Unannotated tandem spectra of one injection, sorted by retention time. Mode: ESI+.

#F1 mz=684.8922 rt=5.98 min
[110.072,52.59],[120.081,53.91],[129.103,84.91],[136.075,100.00],[137.077,39.58],[158.089,28.64],[168.070,28.39],[173.092,27.34],[189.085,32.81],[197.126,41.92],[198.085,33.33],[207.110,32.30],[226.120,27.61],[226.150,29.17],[229.119,28.91],[233.141,29.42],[249.156,74.22],[260.155,27.86],[265.123,28.64],[270.106,31.52],[271.141,35.94],[517.304,32.03]

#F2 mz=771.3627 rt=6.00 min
[110.072,57.81],[120.082,51.56],[129.102,100.00],[136.075,65.04],[144.066,36.87],[153.066,28.20],[184.111,29.88],[189.084,28.91],[199.110,31.08],[213.086,36.87],[217.081,29.64],[226.117,42.41],[240.138,27.22],[247.083,40.72],[341.157,26.51],[346.192,25.78],[357.187,27.95],[371.230,26.27],[442.017,27.22],[560.811,26.27],[629.842,28.20],[663.054,26.27]

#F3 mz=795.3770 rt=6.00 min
[104.053,20.94],[110.071,38.23],[120.081,79.93],[127.088,37.72],[129.103,100.00],[136.075,75.93],[159.092,43.09],[173.089,27.86],[173.126,22.84],[175.092,26.46],[201.125,29.76],[203.098,27.69],[205.094,24.57],[211.146,19.73],[226.154,27.86],[228.131,21.97],[258.106,40.82],[315.165,19.90],[318.108,25.61],[437.198,21.80],[729.935,43.26],[731.946,28.88]

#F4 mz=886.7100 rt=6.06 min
[120.083,43.70],[129.103,29.86],[136.074,31.52],[159.090,19.91],[186.123,18.24],[197.128,16.16],[199.144,16.09],[199.180,82.86],[200.184,19.35],[204.087,15.21],[213.085,16.56],[217.133,14.73],[227.175,100.00],[228.177,14.58],[246.181,17.04],[270.108,15.60],[284.125,17.59],[326.243,52.00],[362.205,13.77],[425.311,21.58],[471.326,16.25],[578.314,19.42]

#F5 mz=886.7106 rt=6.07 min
[120.079,31.10],[129.103,23.66],[136.075,61.87],[159.090,29.52],[171.149,23.91],[199.143,31.62],[199.179,96.83],[213.087,25.00],[213.157,19.65],[226.154,24.00],[227.175,100.00],[228.177,33.28],[235.147,21.40],[284.127,25.66],[326.243,91.11],[355.197,25.07],[425.308,21.33],[471.327,31.45],[578.316,21.91],[578.812,17.98],[749.839,18.81],[773.431,17.55]

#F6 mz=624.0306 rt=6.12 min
[477.989,4.33],[540.005,11.02],[558.015,3.91],[622.029,100.00]

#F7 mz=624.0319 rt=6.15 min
[477.987,4.97],[540.005,13.21],[558.015,4.51],[622.029,100.00]

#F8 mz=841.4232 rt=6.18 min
[110.072,46.36],[120.081,56.15],[126.054,20.15],[129.101,61.52],[136.076,64.45],[159.091,49.10],[186.077,21.18],[197.127,26.42],[201.122,23.46],[204.087,25.29],[214.118,20.15],[241.081,29.83],[243.136,21.86],[256.132,20.39],[259.091,37.13],[330.128,85.89],[401.164,100.00],[402.168,23.57],[500.226,34.52],[569.256,21.52],[654.824,21.41],[716.317,21.52]

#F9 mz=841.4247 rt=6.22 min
[102.056,24.07],[120.080,60.55],[129.102,100.00],[130.065,25.76],[132.078,19.02],[136.074,67.97],[137.077,18.65],[138.053,32.50],[157.134,21.30],[169.097,19.97],[173.092,21.78],[197.127,26.12],[212.101,18.90],[213.087,26.12],[215.133,24.18],[226.148,21.90],[228.168,22.39],[243.135,21.78],[251.102,19.97],[383.220,19.49],[412.280,23.71],[488.296,33.08]

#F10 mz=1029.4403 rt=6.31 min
[110.071,25.29],[120.081,100.00],[129.102,19.23],[159.091,25.10],[186.123,16.75],[191.118,29.71],[199.070,22.53],[201.105,28.39],[205.097,16.94],[213.086,17.29],[217.082,18.90],[229.099,43.19],[230.111,24.12],[262.115,15.36],[270.107,17.85],[272.105,22.35],[341.145,36.77],[358.169,16.08],[376.168,56.49],[377.170,15.44],[489.251,25.95],[898.456,17.43]

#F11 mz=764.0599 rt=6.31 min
[110.072,85.16],[120.080,52.88],[129.066,28.25],[129.101,100.00],[136.074,57.71],[143.117,23.40],[147.113,24.02],[186.089,24.65],[201.121,24.80],[234.144,46.95],[235.106,31.98],[244.128,25.90],[324.128,36.50],[352.124,56.93],[353.133,22.62],[356.195,23.56],[404.251,29.79],[423.160,48.51],[592.286,22.00],[600.775,29.96],[609.238,22.00],[696.268,39.77]

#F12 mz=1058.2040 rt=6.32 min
[120.080,62.35],[129.102,100.00],[136.075,33.33],[159.091,21.35],[183.111,22.09],[187.086,21.35],[204.086,24.34],[213.089,26.42],[227.113,22.09],[231.171,21.73],[233.164,27.71],[259.092,20.03],[271.136,21.91],[299.147,23.60],[312.150,22.66],[314.166,21.35],[342.168,22.66],[374.239,20.03],[429.195,45.70],[472.237,23.60],[524.271,27.91],[689.381,21.53]

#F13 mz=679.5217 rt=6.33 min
[110.071,100.00],[120.081,22.29],[129.101,24.67],[141.102,23.49],[169.096,63.53],[169.133,33.01],[185.089,12.81],[187.107,33.69],[197.128,14.14],[209.103,22.72],[215.103,14.56],[223.154,13.13],[249.121,12.52],[251.153,15.89],[262.136,21.53],[270.142,11.67],[298.137,33.74],[311.174,16.22],[469.257,13.56],[476.258,12.29],[533.289,12.24],[670.350,18.74]

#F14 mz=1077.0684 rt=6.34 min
[110.073,10.13],[120.081,12.54],[129.102,10.50],[159.093,19.09],[216.100,9.64],[234.144,29.03],[241.079,17.54],[251.102,11.74],[259.094,11.49],[302.133,15.81],[330.128,65.43],[347.232,11.24],[356.194,9.70],[401.166,71.29],[402.167,13.40],[418.266,10.99],[500.231,28.78],[560.334,18.41],[587.265,9.88],[716.317,12.04],[796.904,10.75],[1077.069,100.00]

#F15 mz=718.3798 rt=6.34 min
[110.071,23.41],[120.080,24.46],[129.101,37.13],[187.071,24.28],[214.116,16.87],[234.144,31.52],[235.108,17.29],[241.081,58.20],[244.125,15.88],[257.159,15.47],[259.091,22.77],[302.136,26.86],[330.129,100.00],[331.130,15.94],[347.226,19.15],[356.194,19.20],[401.167,46.66],[402.169,16.76],[418.262,19.26],[427.229,25.05],[500.236,17.69],[560.339,19.91]

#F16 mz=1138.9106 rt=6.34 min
[101.070,25.51],[115.053,25.95],[120.081,79.44],[129.101,36.79],[136.076,28.00],[153.103,27.54],[159.093,100.00],[159.114,39.97],[170.057,25.95],[199.180,29.13],[227.171,70.21],[229.096,31.59],[244.088,27.54],[277.156,24.38],[300.171,24.38],[326.243,51.90],[327.247,27.10],[373.178,25.29],[376.165,37.01],[419.185,35.89],[489.306,25.51],[521.254,25.51]

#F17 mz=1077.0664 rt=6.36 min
[120.082,20.24],[129.101,26.01],[136.075,21.55],[187.108,21.94],[200.139,20.11],[211.157,16.68],[214.118,26.28],[217.133,18.27],[228.130,19.31],[234.144,39.81],[240.132,19.31],[262.105,19.05],[330.129,84.64],[401.166,85.94],[402.165,35.07],[418.263,26.93],[500.231,32.45],[587.263,18.13],[655.324,16.55],[718.859,17.08],[773.455,17.74],[1077.071,100.00]

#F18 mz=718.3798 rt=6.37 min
[110.069,42.46],[120.081,76.42],[129.103,90.58],[130.051,29.44],[186.125,38.11],[187.073,36.60],[201.120,30.00],[214.116,30.76],[216.097,28.69],[226.115,33.40],[234.145,34.16],[235.148,25.85],[241.080,52.44],[259.091,48.29],[285.158,27.93],[296.159,26.22],[302.136,27.93],[308.167,30.93],[330.128,100.00],[347.227,41.31],[401.166,98.49],[402.169,25.85]

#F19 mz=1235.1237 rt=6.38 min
[104.051,32.54],[120.080,100.00],[129.102,61.47],[157.062,35.89],[159.090,41.38],[186.121,39.72],[187.146,29.66],[201.106,70.56],[214.084,41.63],[230.111,36.13],[243.133,32.06],[244.088,44.73],[257.123,36.35],[270.110,30.86],[341.146,53.56],[376.167,78.22],[382.137,32.30],[389.181,35.40],[418.155,32.54],[489.252,60.30],[764.404,55.27],[764.898,33.50]

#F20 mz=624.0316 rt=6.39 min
[393.970,3.05],[475.993,3.10],[477.988,4.38],[540.005,11.53],[558.015,3.71],[622.029,100.00]

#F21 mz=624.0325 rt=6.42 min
[475.992,3.23],[477.989,4.90],[540.005,12.60],[558.015,4.29],[622.030,100.00]

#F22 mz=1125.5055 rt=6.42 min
[120.080,100.00],[129.102,37.01],[130.066,38.31],[136.075,26.90],[159.094,35.13],[188.067,24.87],[191.117,23.74],[199.068,27.66],[201.103,28.03],[213.086,33.45],[229.098,43.75],[272.106,24.87],[341.147,28.98],[358.154,30.27],[376.167,57.57],[382.133,31.59],[390.173,31.79],[426.242,24.87],[461.253,30.27],[489.252,32.52],[542.234,40.19],[972.503,24.30]

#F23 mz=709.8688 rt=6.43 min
[102.056,22.31],[110.071,40.50],[120.082,57.32],[129.102,100.00],[131.081,21.52],[136.075,48.14],[153.066,21.33],[155.081,21.92],[157.131,25.44],[159.086,27.78],[175.120,44.24],[189.109,22.71],[201.119,21.72],[212.100,21.52],[213.114,21.72],[221.136,28.96],[231.092,24.85],[244.132,28.96],[288.121,22.90],[317.139,24.27],[325.190,26.81],[366.217,25.63]

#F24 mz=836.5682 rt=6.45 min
[110.072,21.78],[120.081,49.46],[129.103,100.00],[136.076,63.13],[159.091,21.62],[166.060,16.87],[187.102,14.54],[199.106,15.78],[201.124,14.38],[213.086,21.07],[220.104,27.61],[226.119,15.71],[226.156,17.42],[237.134,37.26],[240.135,18.43],[242.148,14.77],[284.126,17.49],[350.219,15.78],[355.211,18.43],[356.146,18.58],[451.274,16.48],[773.436,19.59]

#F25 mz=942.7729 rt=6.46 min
[110.071,66.02],[120.082,54.93],[129.103,100.00],[136.076,49.56],[143.122,26.12],[159.093,67.33],[171.079,18.66],[173.094,18.92],[183.149,19.82],[185.093,22.91],[189.090,24.45],[197.134,21.75],[212.101,19.30],[216.097,26.12],[226.119,40.28],[243.142,29.59],[244.128,17.76],[284.197,18.79],[340.194,28.44],[346.135,18.79],[364.185,20.46],[411.720,18.92]

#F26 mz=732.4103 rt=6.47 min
[110.071,23.56],[120.082,66.26],[129.103,100.00],[130.064,22.45],[132.079,25.90],[136.075,58.40],[159.089,41.33],[173.092,27.00],[185.127,20.39],[185.162,27.00],[195.114,19.84],[197.124,24.79],[199.186,19.97],[201.121,20.10],[213.161,34.30],[215.139,24.24],[227.177,21.07],[231.096,31.27],[243.133,27.69],[267.106,23.14],[300.139,21.22],[538.258,21.77]

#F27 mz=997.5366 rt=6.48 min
[103.056,19.63],[110.071,28.03],[116.069,20.30],[120.081,36.23],[129.103,100.00],[136.074,56.40],[159.090,34.40],[167.081,31.37],[169.133,20.47],[171.074,21.14],[197.131,28.52],[216.100,19.80],[217.135,19.80],[226.122,19.97],[243.137,30.71],[258.105,26.00],[298.184,24.33],[330.132,28.52],[401.167,36.40],[402.169,19.80],[414.734,20.80],[464.288,30.03]

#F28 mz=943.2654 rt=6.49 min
[104.057,23.84],[110.072,19.95],[120.080,51.56],[129.103,85.40],[136.075,100.00],[157.097,21.04],[159.092,88.67],[160.096,19.47],[173.127,27.61],[183.149,22.14],[185.127,27.00],[201.124,30.30],[203.103,25.17],[211.147,22.63],[213.087,35.52],[226.119,40.26],[230.116,21.53],[240.134,25.78],[243.139,24.69],[251.099,19.59],[258.106,18.98],[312.158,26.03]

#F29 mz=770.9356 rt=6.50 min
[110.071,68.55],[120.080,53.22],[129.102,100.00],[130.065,48.58],[136.075,77.54],[159.090,45.48],[171.115,18.23],[173.127,21.86],[183.147,21.95],[186.124,19.21],[187.109,18.07],[199.106,23.69],[207.110,19.36],[209.091,17.92],[211.142,21.57],[226.118,22.63],[235.107,37.35],[242.183,19.29],[249.158,20.28],[284.119,18.91],[288.134,17.85],[356.146,22.25]

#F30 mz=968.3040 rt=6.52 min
[110.069,26.20],[120.080,18.29],[129.102,100.00],[130.063,14.93],[136.075,26.34],[183.152,15.44],[186.124,16.71],[187.142,16.56],[213.086,26.34],[214.119,41.33],[215.101,22.99],[226.118,14.48],[258.106,14.62],[284.124,13.81],[313.185,17.69],[325.218,14.18],[344.144,15.75],[428.210,14.40],[458.184,14.86],[471.326,28.52],[629.339,13.43],[773.426,16.80]

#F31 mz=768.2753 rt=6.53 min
[110.071,73.14],[120.080,96.24],[129.102,100.00],[130.064,44.09],[132.080,21.70],[136.076,81.05],[137.078,25.66],[155.116,17.54],[159.090,73.24],[171.112,31.81],[183.148,35.99],[187.110,19.32],[199.107,22.50],[214.120,20.02],[215.137,29.13],[216.094,23.79],[226.120,17.35],[229.122,20.31],[239.112,30.32],[240.134,37.16],[267.107,27.25],[277.151,20.21]

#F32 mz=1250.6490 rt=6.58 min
[110.070,15.92],[129.102,48.44],[136.075,12.02],[197.103,21.12],[208.071,18.16],[213.088,13.18],[225.098,100.00],[226.117,23.85],[227.102,27.66],[243.142,13.77],[244.128,20.40],[246.182,18.25],[282.116,14.89],[356.141,12.92],[361.207,12.96],[369.150,16.96],[380.144,14.07],[441.194,12.96],[497.211,13.59],[531.314,12.06],[644.399,11.25],[999.535,14.31]

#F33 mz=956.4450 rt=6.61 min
[110.073,38.55],[120.082,69.58],[129.102,100.00],[136.074,76.76],[159.091,58.30],[169.096,24.35],[173.089,25.83],[185.091,24.54],[185.125,21.58],[197.130,39.48],[199.110,49.27],[201.122,34.69],[213.083,42.26],[226.116,38.01],[237.139,27.49],[243.133,23.24],[258.144,27.29],[272.152,26.20],[283.144,22.69],[358.172,28.78],[584.305,25.63],[584.793,23.44]

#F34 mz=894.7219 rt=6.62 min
[120.081,50.00],[129.102,100.00],[136.076,79.10],[143.118,28.15],[199.106,52.00],[201.122,26.71],[213.086,39.94],[225.097,92.92],[226.118,69.97],[226.154,35.50],[227.101,51.51],[237.123,29.25],[244.127,32.01],[279.096,30.62],[282.117,27.44],[356.144,32.50],[380.146,42.85],[497.210,44.46],[500.269,43.63],[500.770,38.70],[531.315,32.25],[626.249,37.48]

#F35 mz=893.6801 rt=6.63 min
[102.054,29.93],[120.081,26.12],[129.102,100.00],[136.076,59.47],[143.118,18.15],[171.115,19.82],[197.103,20.39],[199.107,52.98],[208.071,20.63],[217.079,20.78],[225.098,65.14],[226.117,37.92],[227.103,29.37],[237.122,31.81],[240.135,21.97],[244.130,20.58],[356.146,27.83],[380.145,33.72],[497.210,34.52],[500.270,35.06],[531.313,19.53],[626.249,28.61]

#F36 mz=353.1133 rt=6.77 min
[102.994,7.29],[118.011,6.21],[132.101,7.42],[139.012,8.75],[149.025,31.71],[150.026,17.13],[167.995,13.12],[172.011,5.71],[177.004,11.86],[177.054,6.02],[186.007,41.53],[189.024,6.98],[195.012,100.00],[204.018,46.36],[207.033,7.10],[209.028,11.47],[223.044,11.29],[225.041,12.11],[240.998,6.09],[243.050,7.74],[251.022,9.07],[269.029,16.74]

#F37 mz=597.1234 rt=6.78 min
[93.046,9.87],[189.025,9.10],[207.027,11.79],[219.000,9.87],[232.849,10.00],[233.011,15.64],[251.020,28.20],[252.025,13.84],[269.035,11.79],[281.050,86.43],[282.057,10.00],[299.060,100.00],[299.096,13.21],[300.062,23.97],[317.069,36.04],[318.073,9.36],[369.226,10.25],[393.041,28.34],[398.222,10.89],[433.753,9.36],[449.665,8.84],[575.652,9.36]

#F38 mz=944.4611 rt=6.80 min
[110.072,53.42],[120.080,85.89],[129.102,37.48],[136.075,92.77],[141.103,27.08],[157.098,41.19],[159.090,100.00],[185.091,46.75],[185.165,48.97],[197.166,24.12],[199.184,31.18],[201.128,28.20],[213.086,28.76],[217.136,27.83],[219.098,23.94],[226.115,38.77],[233.164,54.35],[240.132,34.33],[244.128,26.15],[270.146,24.67],[360.153,24.12],[554.301,32.47]

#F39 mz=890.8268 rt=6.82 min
[104.053,28.52],[110.071,100.00],[120.080,51.27],[129.102,92.82],[136.075,72.07],[169.096,43.70],[169.134,28.66],[171.112,37.26],[185.091,30.37],[185.164,56.74],[186.123,24.21],[187.106,35.67],[209.101,23.65],[212.103,27.22],[213.083,35.96],[213.156,25.63],[215.139,27.22],[226.121,23.07],[272.154,27.22],[302.118,22.92],[497.204,25.51],[626.260,28.52]

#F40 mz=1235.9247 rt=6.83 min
[120.082,100.00],[129.101,71.83],[136.077,33.52],[138.055,34.99],[169.095,25.78],[191.116,24.68],[200.103,23.94],[201.124,23.21],[212.136,35.35],[213.083,29.64],[219.113,30.76],[242.148,23.02],[284.120,48.44],[397.209,22.84],[406.215,25.05],[609.820,24.12],[621.311,24.87],[631.576,32.96],[654.834,23.21],[656.346,34.99],[656.588,37.01],[730.883,23.75]

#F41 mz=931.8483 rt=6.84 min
[110.071,100.00],[120.081,93.12],[129.101,94.09],[130.064,67.53],[136.076,76.56],[137.078,32.69],[159.091,97.85],[169.096,34.13],[169.133,45.02],[171.078,35.08],[183.146,36.25],[201.123,33.42],[226.152,43.14],[237.134,49.54],[244.089,37.45],[284.131,60.64],[300.154,35.08],[350.215,46.68],[357.167,44.07],[393.201,34.84],[544.309,31.52],[626.332,31.27]

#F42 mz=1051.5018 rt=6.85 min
[101.071,34.74],[102.055,34.30],[110.071,38.96],[120.080,98.24],[129.101,78.86],[133.061,37.18],[136.075,53.03],[147.075,36.08],[159.075,43.21],[159.090,35.18],[217.134,63.48],[226.113,40.09],[229.118,57.91],[244.092,100.00],[245.128,66.80],[258.141,38.75],[272.105,61.67],[313.109,42.99],[357.134,64.60],[357.171,62.16],[357.221,33.62],[358.210,39.21]

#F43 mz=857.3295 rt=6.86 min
[110.071,52.39],[120.080,79.69],[129.102,93.60],[136.075,100.00],[155.082,33.06],[159.091,33.06],[185.091,29.08],[197.128,31.47],[203.117,34.47],[212.103,26.90],[213.091,29.69],[214.160,36.45],[215.138,31.27],[217.136,28.88],[226.153,27.88],[227.101,28.69],[230.118,26.10],[251.144,24.90],[360.157,33.86],[410.238,27.10],[563.300,27.29],[819.427,27.10]

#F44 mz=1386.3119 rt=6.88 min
[120.081,100.00],[129.101,72.71],[136.073,40.06],[152.055,40.45],[159.082,23.38],[204.085,44.90],[226.155,27.64],[231.124,27.08],[274.085,24.49],[284.124,38.96],[290.177,27.64],[342.148,24.12],[347.174,23.94],[397.207,23.74],[641.338,24.12],[656.847,27.64],[685.108,23.01],[875.100,23.19],[875.804,22.81],[912.490,27.27],[1382.539,22.45],[1382.738,23.38]

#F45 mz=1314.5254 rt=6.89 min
[110.069,27.54],[115.086,32.59],[120.081,100.00],[129.066,29.96],[129.102,56.05],[136.076,79.74],[138.054,41.89],[143.117,34.20],[155.086,25.10],[183.150,35.23],[189.123,51.03],[240.096,27.93],[249.158,27.73],[284.125,55.08],[581.274,29.15],[656.333,33.59],[659.869,28.54],[684.627,28.96],[685.357,26.93],[730.894,30.76],[914.242,25.90],[1314.512,28.54]

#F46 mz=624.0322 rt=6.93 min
[477.987,5.15],[540.005,13.60],[558.015,3.81],[622.029,100.00]

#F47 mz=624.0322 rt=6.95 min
[393.969,3.27],[475.993,3.18],[477.988,6.32],[540.006,12.68],[558.015,4.55],[622.030,100.00]

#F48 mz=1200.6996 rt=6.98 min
[114.054,13.28],[120.081,31.25],[129.102,11.50],[133.060,14.14],[136.075,13.79],[216.098,15.00],[226.082,16.17],[227.104,19.18],[229.081,31.86],[242.151,10.85],[244.092,100.00],[245.093,14.88],[246.108,28.91],[319.197,16.99],[357.140,69.29],[357.173,23.28],[358.141,14.33],[450.234,11.19],[470.222,32.20],[571.271,13.16],[581.274,11.72],[709.340,11.85]

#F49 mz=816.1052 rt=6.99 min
[102.055,23.35],[110.071,31.64],[120.080,51.17],[129.101,100.00],[136.074,61.77],[155.080,26.32],[159.092,43.31],[173.124,30.79],[183.110,32.91],[185.126,43.95],[186.131,27.17],[212.105,33.76],[226.151,22.29],[229.121,47.56],[242.150,60.94],[243.134,29.52],[270.179,25.90],[277.152,25.27],[284.154,22.29],[302.139,28.66],[314.142,25.05],[361.190,23.35]

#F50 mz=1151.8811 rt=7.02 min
[120.081,92.24],[129.102,48.07],[133.059,31.30],[136.074,44.36],[171.113,32.10],[172.071,30.81],[197.128,31.30],[201.089,24.35],[214.152,24.84],[216.094,28.88],[227.104,33.86],[229.080,26.12],[229.119,34.20],[244.092,100.00],[245.095,33.23],[246.107,32.10],[319.198,35.47],[357.138,64.99],[357.177,56.59],[369.169,25.49],[470.221,41.14],[709.338,28.88]

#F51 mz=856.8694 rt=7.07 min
[110.070,21.36],[120.081,81.35],[129.102,100.00],[130.064,29.61],[136.075,51.76],[155.081,14.10],[159.090,69.24],[169.133,15.80],[171.112,23.75],[171.148,18.42],[185.129,17.66],[187.071,20.85],[200.138,14.39],[201.120,20.76],[213.085,32.52],[213.158,16.21],[226.118,13.82],[226.152,17.71],[275.173,13.87],[288.133,18.04],[311.170,13.68],[385.172,18.93]

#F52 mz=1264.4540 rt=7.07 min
[103.050,20.68],[120.080,67.68],[129.101,100.00],[136.075,32.15],[141.102,29.32],[159.092,23.68],[171.116,24.82],[185.127,27.44],[189.117,26.68],[199.110,22.94],[229.116,24.62],[266.156,24.06],[284.122,37.21],[286.144,20.68],[425.213,26.32],[429.220,31.76],[515.213,23.68],[808.936,22.94],[809.939,22.00],[891.007,21.42],[1087.224,22.56],[1168.039,23.68]

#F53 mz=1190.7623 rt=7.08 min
[120.080,100.00],[129.101,29.69],[136.075,50.34],[157.135,18.64],[215.136,18.12],[226.084,28.37],[227.102,19.45],[228.133,24.23],[229.082,44.34],[235.107,21.97],[244.092,88.43],[245.091,18.51],[246.104,30.88],[249.124,18.37],[312.155,18.24],[328.155,17.18],[353.182,18.24],[357.138,45.00],[357.175,29.15],[358.180,18.12],[442.220,31.96],[470.223,24.37]

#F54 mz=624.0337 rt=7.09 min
[475.991,3.29],[477.988,4.54],[540.004,11.44],[558.015,4.25],[622.029,100.00]

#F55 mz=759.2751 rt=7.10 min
[110.071,18.20],[120.081,63.87],[129.101,100.00],[130.063,25.73],[132.081,19.53],[136.075,54.20],[155.080,18.74],[157.097,13.73],[159.090,81.05],[169.096,16.87],[173.091,23.33],[185.092,13.33],[185.129,15.06],[199.110,15.80],[201.125,13.13],[213.087,15.66],[216.096,17.33],[270.145,13.40],[274.120,14.93],[339.161,13.33],[484.284,13.00],[582.323,13.13]

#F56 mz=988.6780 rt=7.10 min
[102.053,32.76],[110.071,33.13],[114.052,31.98],[120.079,65.33],[129.102,100.00],[130.063,37.79],[136.075,66.26],[159.092,75.20],[160.096,50.20],[171.111,42.63],[201.122,45.73],[213.086,31.01],[227.103,34.11],[228.136,30.03],[229.077,34.89],[231.099,40.11],[235.104,48.83],[244.091,48.63],[254.147,30.22],[258.124,29.83],[258.141,37.40],[357.136,29.66]

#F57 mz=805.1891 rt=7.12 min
[102.052,18.09],[110.071,24.72],[120.080,82.13],[121.085,14.61],[129.102,100.00],[130.064,28.15],[132.080,22.38],[136.075,49.15],[141.101,15.87],[157.132,16.89],[159.091,68.46],[171.112,17.30],[185.092,20.32],[185.126,22.49],[195.077,13.42],[201.123,15.41],[207.115,15.23],[213.085,24.21],[226.118,14.04],[226.155,19.29],[252.133,13.35],[460.247,14.95]

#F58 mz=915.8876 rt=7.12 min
[102.055,14.84],[120.080,40.36],[129.102,61.87],[130.107,18.76],[136.075,24.22],[157.132,22.07],[159.091,100.00],[169.134,14.92],[171.113,13.77],[171.148,13.96],[183.112,15.52],[185.091,14.71],[186.123,18.55],[199.144,13.43],[201.123,13.56],[202.080,14.58],[213.157,13.77],[226.154,26.93],[258.120,13.50],[288.137,20.24],[383.188,17.88],[383.224,13.29]

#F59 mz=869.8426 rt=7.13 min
[102.056,22.39],[120.082,37.16],[129.103,100.00],[130.064,24.72],[132.087,19.43],[136.075,48.71],[159.091,55.96],[173.093,19.07],[183.150,20.54],[186.123,29.88],[197.131,31.25],[201.123,23.24],[207.112,25.95],[213.086,21.03],[233.163,20.91],[237.134,19.07],[242.143,23.62],[243.134,19.80],[284.156,20.30],[300.164,17.71],[315.140,21.52],[549.329,17.71]

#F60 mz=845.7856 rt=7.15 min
[102.055,28.93],[110.071,18.15],[120.081,43.65],[129.102,100.00],[130.063,19.54],[130.101,17.64],[136.075,63.43],[143.079,21.33],[155.080,28.56],[159.090,53.17],[170.064,23.35],[173.130,25.76],[185.130,19.29],[187.072,19.29],[187.106,26.15],[212.099,18.79],[213.085,27.03],[215.131,21.19],[228.134,19.03],[249.160,18.02],[283.133,18.91],[440.790,18.53]

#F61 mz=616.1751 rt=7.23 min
[120.992,4.00],[168.002,4.20],[207.036,4.20],[216.147,4.74],[220.104,4.13],[330.997,4.20],[348.094,4.47],[383.336,6.23],[412.985,4.68],[437.973,4.68],[477.982,5.62],[498.142,4.68],[540.002,5.15],[555.176,9.69],[557.161,64.55],[557.277,5.01],[558.167,14.70],[560.270,4.27],[571.182,4.88],[580.213,4.27],[614.179,11.45],[616.174,100.00]

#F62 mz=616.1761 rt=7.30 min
[498.150,3.52],[499.149,1.34],[543.147,1.37],[555.167,2.75],[556.167,1.92],[557.162,39.31],[558.165,14.40],[559.166,3.10],[614.179,6.47],[616.175,100.00]

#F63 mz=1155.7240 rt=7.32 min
[120.082,83.25],[129.101,100.00],[136.075,57.47],[204.132,51.07],[211.142,32.54],[235.019,30.37],[242.150,40.55],[280.041,33.08],[313.188,30.00],[317.215,35.45],[334.049,36.35],[428.209,37.28],[522.135,57.08],[525.263,35.28],[616.171,38.92],[631.335,49.10],[775.398,32.54],[794.401,76.56],[907.485,48.00],[1020.564,44.56],[1021.576,32.91],[1091.611,40.55]

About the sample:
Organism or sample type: Homo sapiens
Mass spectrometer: maXis
Material: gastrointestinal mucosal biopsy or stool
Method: aqueous extract, maXis
Dataset: Human dataset
Tags: Human, Gastrointestinal tract
Accession: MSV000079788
